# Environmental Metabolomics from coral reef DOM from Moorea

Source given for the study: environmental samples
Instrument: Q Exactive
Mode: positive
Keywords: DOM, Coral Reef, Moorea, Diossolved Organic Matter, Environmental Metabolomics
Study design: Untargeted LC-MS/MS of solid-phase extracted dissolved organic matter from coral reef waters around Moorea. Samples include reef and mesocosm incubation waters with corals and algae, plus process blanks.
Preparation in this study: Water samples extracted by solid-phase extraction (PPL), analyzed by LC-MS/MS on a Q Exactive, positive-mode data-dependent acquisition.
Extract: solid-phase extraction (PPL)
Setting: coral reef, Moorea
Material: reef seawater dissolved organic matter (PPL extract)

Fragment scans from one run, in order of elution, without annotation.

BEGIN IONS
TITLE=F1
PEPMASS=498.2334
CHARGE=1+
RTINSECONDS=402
81.070 35
83.049 33
99.044 42
109.065 49
117.055 82
119.086 40
135.081 33
147.081 35
151.076 32
153.091 100
167.071 34
173.097 34
189.092 32
269.118 36
279.138 32
297.149 40
325.144 54
329.139 33
339.160 36
343.155 44
353.139 40
357.133 32
357.172 43
367.155 34
371.149 38
385.166 56
389.160 38
403.179 58
413.157 43
417.192 35
431.172 83
445.183 63
447.347 59
449.187 74
463.200 98
498.234 32
END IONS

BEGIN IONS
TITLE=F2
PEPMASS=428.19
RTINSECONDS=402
227.108 38
231.102 41
241.124 33
245.118 47
259.133 35
273.113 47
273.148 40
283.133 36
287.128 47
287.164 33
291.123 40
301.107 39
301.143 51
305.139 40
315.122 57
315.159 66
319.118 44
319.155 39
329.138 32
329.176 33
333.133 82
333.170 58
343.155 46
347.149 46
347.186 44
351.144 56
361.127 56
361.166 61
365.160 57
375.183 56
379.139 72
379.177 50
393.154 100
393.193 71
410.228 52
411.157 54
END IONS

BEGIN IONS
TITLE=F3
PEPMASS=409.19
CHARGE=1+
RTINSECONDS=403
111.044 49
157.102 34
163.076 29
173.096 33
185.097 35
187.097 89
188.100 100
201.091 32
203.107 29
211.112 38
215.107 40
225.128 41
229.123 31
243.101 33
243.139 41
246.142 30
253.123 43
257.117 35
257.154 29
267.138 29
271.133 54
285.149 54
289.143 30
299.128 37
313.143 61
317.139 41
327.160 32
331.154 70
341.139 34
345.171 38
359.150 42
373.164 42
374.198 37
377.163 41
391.175 51
409.188 73
END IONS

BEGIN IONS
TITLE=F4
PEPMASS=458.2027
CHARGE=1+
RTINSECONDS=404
109.065 38
215.107 50
243.101 53
257.117 51
261.112 41
271.096 38
275.128 42
285.112 63
285.149 48
299.128 49
303.123 52
313.107 49
313.144 43
317.139 63
321.134 43
327.159 40
331.117 52
331.154 54
335.149 44
345.134 83
345.171 50
349.129 53
349.166 38
363.144 94
363.182 47
373.169 54
377.160 51
381.153 46
391.133 87
391.185 65
405.145 46
405.201 48
409.146 100
423.158 72
441.176 43
447.349 49
END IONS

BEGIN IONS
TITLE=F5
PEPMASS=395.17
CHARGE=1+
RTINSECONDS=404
107.086 30
119.086 33
145.102 29
157.101 37
159.081 30
161.096 30
173.096 36
177.091 30
183.117 32
187.112 33
197.097 28
199.111 33
211.113 33
215.107 42
229.122 54
239.108 28
243.102 45
243.139 47
253.125 29
257.118 57
271.133 55
275.128 41
285.113 33
285.149 38
289.144 38
299.128 57
299.164 33
303.124 31
317.139 68
331.154 41
335.150 32
345.134 49
359.149 31
363.146 43
377.158 65
395.169 100
END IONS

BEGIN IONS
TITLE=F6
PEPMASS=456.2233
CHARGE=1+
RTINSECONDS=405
117.055 36
199.112 36
213.092 37
213.128 36
227.108 44
229.123 35
255.139 36
269.117 41
283.133 68
287.128 44
297.149 51
301.144 65
311.128 41
315.123 39
315.159 58
329.139 50
333.133 44
343.155 87
347.150 47
357.135 41
357.167 43
361.128 53
361.166 84
371.149 68
375.141 41
375.184 53
379.133 40
379.178 39
389.162 88
403.175 66
407.132 37
407.176 82
421.145 43
421.192 100
439.205 52
447.348 42
END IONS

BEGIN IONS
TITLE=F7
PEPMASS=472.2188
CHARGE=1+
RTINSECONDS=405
99.044 32
109.065 42
183.117 41
215.107 35
229.122 49
243.138 75
247.133 32
257.117 46
271.133 46
275.129 32
285.112 52
285.148 32
289.144 32
299.128 69
299.197 34
303.123 33
313.144 43
317.139 51
327.122 51
327.160 32
331.117 35
331.154 43
341.138 42
345.133 68
359.149 77
363.144 47
373.128 40
377.161 75
387.142 49
391.180 46
395.172 39
405.153 94
419.165 47
423.165 73
437.181 100
447.348 38
END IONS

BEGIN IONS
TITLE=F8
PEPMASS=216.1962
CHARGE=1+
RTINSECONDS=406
79.054 4
81.070 27
83.049 3
83.086 35
86.060 6
91.055 4
93.070 19
95.050 4
95.086 21
97.065 15
97.101 35
100.112 100
107.086 29
109.101 11
111.081 12
114.092 4
121.101 28
123.117 4
125.096 50
132.102 11
135.117 5
138.100 4
139.076 32
139.112 10
142.032 5
142.123 89
156.139 4
163.148 77
167.071 4
174.150 3
181.159 34
184.107 4
184.134 63
198.187 15
199.096 22
216.196 12
END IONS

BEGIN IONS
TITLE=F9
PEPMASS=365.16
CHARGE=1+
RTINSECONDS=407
105.070 60
109.065 23
116.071 26
119.086 24
122.096 27
157.101 31
171.117 29
173.096 27
185.097 24
190.087 62
199.112 35
203.107 26
213.128 27
217.123 28
227.107 37
241.123 42
245.117 26
255.102 23
255.139 29
259.133 38
269.118 29
269.152 24
273.114 26
287.128 50
287.164 34
301.144 30
301.180 22
305.144 54
315.122 28
315.159 25
319.154 31
329.175 26
333.136 28
347.149 37
347.186 39
365.159 100
END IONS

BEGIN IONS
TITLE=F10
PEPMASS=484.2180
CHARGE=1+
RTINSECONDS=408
117.055 51
123.081 34
211.112 34
215.108 37
251.107 35
269.118 36
271.133 34
283.133 48
297.112 35
311.128 53
311.164 35
325.145 41
329.139 48
339.122 48
339.160 41
343.155 71
353.139 38
357.133 54
357.169 47
361.165 34
371.147 80
371.191 45
375.142 43
389.158 81
399.139 39
403.176 49
407.170 42
417.149 100
417.195 36
421.188 57
431.159 43
431.209 40
435.160 91
447.347 48
449.176 99
467.193 63
END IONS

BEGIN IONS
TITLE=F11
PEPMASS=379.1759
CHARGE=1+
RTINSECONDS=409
119.086 31
121.101 31
145.101 31
157.101 48
159.117 34
171.117 50
173.097 35
185.096 34
185.132 37
187.112 33
199.112 47
213.092 31
213.128 41
223.113 31
227.107 47
227.143 32
241.123 70
245.118 33
255.138 60
259.133 44
269.117 40
269.154 38
273.149 44
283.133 53
287.128 46
287.164 33
301.107 32
301.143 76
315.159 54
319.154 99
329.139 43
333.170 44
343.155 45
347.151 48
361.166 87
379.175 100
END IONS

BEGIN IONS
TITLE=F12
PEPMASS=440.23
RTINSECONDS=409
199.112 34
215.107 32
229.123 31
253.123 34
257.117 34
267.138 39
271.133 36
281.154 33
285.113 33
285.149 52
299.128 44
299.165 44
309.149 33
313.143 43
317.139 42
327.123 39
327.160 60
331.154 42
341.176 43
345.134 74
345.171 65
355.154 51
359.148 45
359.188 48
363.144 46
373.124 56
373.169 63
377.158 51
377.200 31
387.183 68
391.134 69
391.185 51
405.153 77
405.199 100
423.156 62
423.215 45
END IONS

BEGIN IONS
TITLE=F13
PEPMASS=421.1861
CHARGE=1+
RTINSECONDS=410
93.070 17
95.049 17
119.086 21
123.080 21
133.101 18
145.101 18
157.101 19
159.081 19
161.096 20
169.102 19
173.096 21
187.112 18
201.091 19
213.127 18
215.106 17
227.108 18
237.128 20
241.122 19
255.138 18
265.123 23
269.117 19
279.139 22
283.133 23
283.169 17
297.149 31
325.144 25
329.139 20
343.155 40
357.171 27
361.166 24
371.148 26
375.181 19
385.161 20
389.162 31
403.175 28
421.187 100
END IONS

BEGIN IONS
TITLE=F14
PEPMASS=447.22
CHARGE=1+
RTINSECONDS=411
81.070 62
83.049 70
93.070 55
95.049 57
99.044 73
107.086 100
109.065 82
119.086 63
121.101 70
123.081 75
131.086 55
133.101 74
135.080 56
145.101 59
147.080 74
157.101 63
159.081 55
161.096 63
163.076 75
173.097 76
177.091 56
187.112 59
189.092 61
199.112 54
255.139 56
279.137 54
281.154 70
295.132 63
309.148 65
323.164 76
351.159 55
369.170 62
383.186 56
411.179 88
415.179 81
429.192 80
END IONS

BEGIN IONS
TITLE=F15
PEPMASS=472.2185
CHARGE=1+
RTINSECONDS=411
89.060 42
99.044 29
117.055 29
141.091 31
173.097 28
201.091 28
215.107 33
229.122 35
243.102 33
257.118 39
271.133 32
281.118 32
285.112 39
299.128 66
303.122 34
313.144 37
317.139 53
327.123 43
331.154 52
341.139 29
345.134 59
345.171 28
359.149 54
363.145 42
377.160 75
387.142 53
391.133 30
391.179 35
395.172 32
405.153 100
409.191 32
419.165 42
423.166 67
437.180 85
447.347 48
455.194 29
END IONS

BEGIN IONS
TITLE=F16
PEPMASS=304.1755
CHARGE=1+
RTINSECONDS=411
85.065 15
91.054 21
93.070 28
95.085 14
97.065 13
99.044 25
107.086 16
117.070 15
119.086 33
121.065 34
131.086 19
133.101 30
135.081 28
137.096 21
143.086 18
149.096 26
159.081 14
161.096 29
163.076 13
177.091 61
181.087 16
191.082 15
191.107 19
195.102 37
205.086 29
209.117 53
223.096 28
227.129 15
237.113 100
244.136 17
255.123 60
259.145 16
262.151 14
269.139 29
286.148 14
287.149 13
END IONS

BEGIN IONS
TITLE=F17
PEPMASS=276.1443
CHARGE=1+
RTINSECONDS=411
87.044 25
155.070 100
173.081 22
241.107 11
259.118 45
276.144 13
END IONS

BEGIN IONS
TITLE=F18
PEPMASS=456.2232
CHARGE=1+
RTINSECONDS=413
227.108 51
229.123 38
241.123 54
255.102 35
255.139 45
259.132 37
269.118 47
283.133 54
287.128 50
297.149 38
301.144 56
311.127 48
315.122 42
315.160 44
325.144 43
329.138 72
333.133 46
343.155 91
347.149 47
361.127 37
361.165 81
371.149 63
375.142 37
375.181 59
379.135 37
379.179 42
389.160 100
393.147 35
393.198 35
403.174 54
407.131 43
407.175 73
421.144 40
421.190 93
439.204 36
447.347 47
END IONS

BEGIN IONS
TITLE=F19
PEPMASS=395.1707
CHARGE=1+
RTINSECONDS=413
83.049 68
87.044 41
93.070 25
101.060 37
119.086 28
155.071 28
157.102 29
161.096 26
171.117 26
173.097 28
183.117 25
185.133 26
187.112 30
197.097 26
201.092 32
211.113 31
229.123 30
243.103 29
243.138 30
253.124 25
257.117 40
271.133 39
285.113 32
285.149 27
289.144 32
299.128 39
299.164 36
303.123 27
303.160 25
317.139 45
317.176 26
331.155 30
345.133 25
363.145 46
377.157 37
395.169 100
END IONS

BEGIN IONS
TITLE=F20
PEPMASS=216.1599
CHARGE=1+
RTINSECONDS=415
86.097 86
128.107 74
170.118 100
174.149 12
216.160 3
END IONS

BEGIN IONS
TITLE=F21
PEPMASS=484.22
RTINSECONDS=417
151.076 31
185.096 34
187.112 30
201.091 37
203.108 34
269.120 35
283.133 45
297.113 39
297.149 34
301.144 42
311.128 48
311.164 37
315.158 40
325.144 50
329.139 48
339.123 34
343.155 49
353.140 36
357.134 58
357.171 35
361.167 30
371.149 72
375.143 53
385.167 39
389.158 86
399.137 37
403.177 40
407.172 43
417.150 79
417.195 33
421.186 46
431.161 50
435.164 87
447.349 46
449.174 100
467.189 37
END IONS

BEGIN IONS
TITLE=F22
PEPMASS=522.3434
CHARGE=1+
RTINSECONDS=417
79.055 1
81.034 2
81.070 2
82.065 1
83.049 1
91.055 2
93.070 3
95.049 1
95.086 2
97.065 1
105.070 1
107.086 2
109.065 2
110.097 43
121.102 1
123.081 1
131.086 1
133.065 1
135.081 1
137.060 1
149.097 1
151.075 2
159.081 1
161.097 1
163.076 1
165.091 1
173.097 1
177.092 1
416.316 7
434.328 15
447.348 1
455.170 1
486.322 4
487.189 1
504.333 16
522.344 100
END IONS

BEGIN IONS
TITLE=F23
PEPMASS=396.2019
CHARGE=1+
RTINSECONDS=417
107.086 16
119.086 20
135.081 17
145.101 20
185.132 17
197.133 17
213.128 22
217.123 16
227.107 19
227.143 16
229.123 16
231.138 17
241.123 31
255.139 31
269.117 16
273.149 31
283.133 39
287.128 24
287.165 21
297.149 19
301.108 18
301.143 51
311.128 16
315.159 42
319.154 30
329.139 41
333.170 46
343.154 38
343.192 22
347.150 50
361.127 17
361.165 100
361.203 16
364.181 16
379.137 20
379.177 84
END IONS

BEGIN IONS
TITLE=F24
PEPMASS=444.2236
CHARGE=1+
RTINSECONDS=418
201.091 40
215.107 46
229.123 48
231.102 39
245.117 48
257.118 50
263.105 48
271.133 64
275.128 42
285.112 38
289.107 44
289.144 55
299.129 45
303.122 48
303.159 40
317.101 38
317.139 73
331.155 85
335.149 63
345.134 62
349.129 76
349.166 80
359.149 62
363.143 56
363.183 39
367.136 42
367.179 40
377.117 38
377.162 100
381.149 41
381.196 37
391.177 60
395.132 48
395.175 83
409.146 44
409.192 83
END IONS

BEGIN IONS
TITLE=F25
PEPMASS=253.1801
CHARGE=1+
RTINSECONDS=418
79.055 8
81.034 7
81.070 5
91.054 8
93.070 7
95.086 9
99.081 26
105.070 10
107.086 6
109.065 5
109.101 6
119.086 17
121.101 6
123.081 13
126.103 5
133.101 12
137.096 14
141.091 6
147.081 8
147.117 6
151.076 6
161.097 7
165.091 7
175.112 7
175.148 10
177.128 62
179.107 6
179.143 7
193.086 7
193.122 7
193.159 52
208.169 11
221.118 7
221.154 100
235.133 7
253.179 18
END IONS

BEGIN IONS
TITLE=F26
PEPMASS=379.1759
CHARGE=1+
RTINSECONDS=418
133.101 24
135.081 24
145.102 24
157.101 34
171.117 38
173.096 29
185.096 30
185.133 25
187.112 24
199.112 37
213.092 26
213.127 41
215.107 29
217.122 24
227.108 31
227.143 26
241.122 46
255.138 44
259.133 32
269.118 26
269.154 30
273.113 24
273.149 33
283.133 41
287.129 32
287.164 26
301.144 61
315.160 38
319.155 29
329.139 36
333.171 34
343.155 26
347.151 32
361.165 52
362.163 23
379.175 100
END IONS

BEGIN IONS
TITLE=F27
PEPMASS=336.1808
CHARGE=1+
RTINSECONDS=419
121.065 2
135.081 4
147.081 3
167.070 2
171.117 2
181.101 3
187.076 3
195.117 4
197.097 3
199.112 10
209.133 2
211.113 3
213.128 12
223.113 3
227.143 6
237.129 4
239.143 7
241.123 29
255.138 37
257.154 6
259.097 10
259.133 17
273.149 8
283.133 16
301.144 100
304.119 2
304.155 3
318.138 2
318.175 2
319.155 83
336.182 7
END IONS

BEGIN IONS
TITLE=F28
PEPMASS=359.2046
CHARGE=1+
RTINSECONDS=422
81.070 3
93.070 2
95.086 3
97.065 2
107.086 3
109.101 2
116.071 64
119.086 3
121.101 2
133.101 2
135.080 3
143.086 3
147.081 2
157.102 2
159.081 2
161.096 3
165.091 2
173.096 2
175.075 3
177.089 81
180.175 2
181.086 2
189.091 4
203.107 3
207.099 30
211.112 2
217.086 3
226.181 8
239.107 2
271.191 4
283.153 3
299.130 3
299.164 2
341.141 3
341.175 4
359.205 100
END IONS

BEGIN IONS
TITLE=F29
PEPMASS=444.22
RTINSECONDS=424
109.065 42
173.096 41
185.096 44
215.108 44
229.123 48
243.139 41
257.118 60
261.112 40
271.133 73
273.112 39
275.128 48
285.112 46
289.108 53
289.144 68
299.128 74
303.123 56
303.159 52
313.144 44
317.139 86
321.133 42
331.154 88
335.150 74
345.134 50
349.128 57
349.165 91
353.161 43
359.150 62
363.181 50
367.181 44
377.114 40
377.162 100
381.195 53
391.175 89
395.132 45
395.176 83
409.190 81
END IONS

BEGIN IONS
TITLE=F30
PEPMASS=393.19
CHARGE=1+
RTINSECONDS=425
105.070 34
109.065 30
133.101 30
145.101 30
157.102 29
173.096 34
183.117 31
199.112 29
213.092 31
213.128 33
223.148 31
227.107 42
229.123 29
241.123 39
251.144 37
255.138 44
259.133 37
269.118 31
269.154 63
273.147 29
283.133 40
287.128 42
287.164 38
297.149 59
301.144 37
315.123 34
315.160 82
319.155 35
329.175 48
333.170 34
343.155 38
347.186 42
357.170 40
361.167 40
375.181 77
393.192 100
END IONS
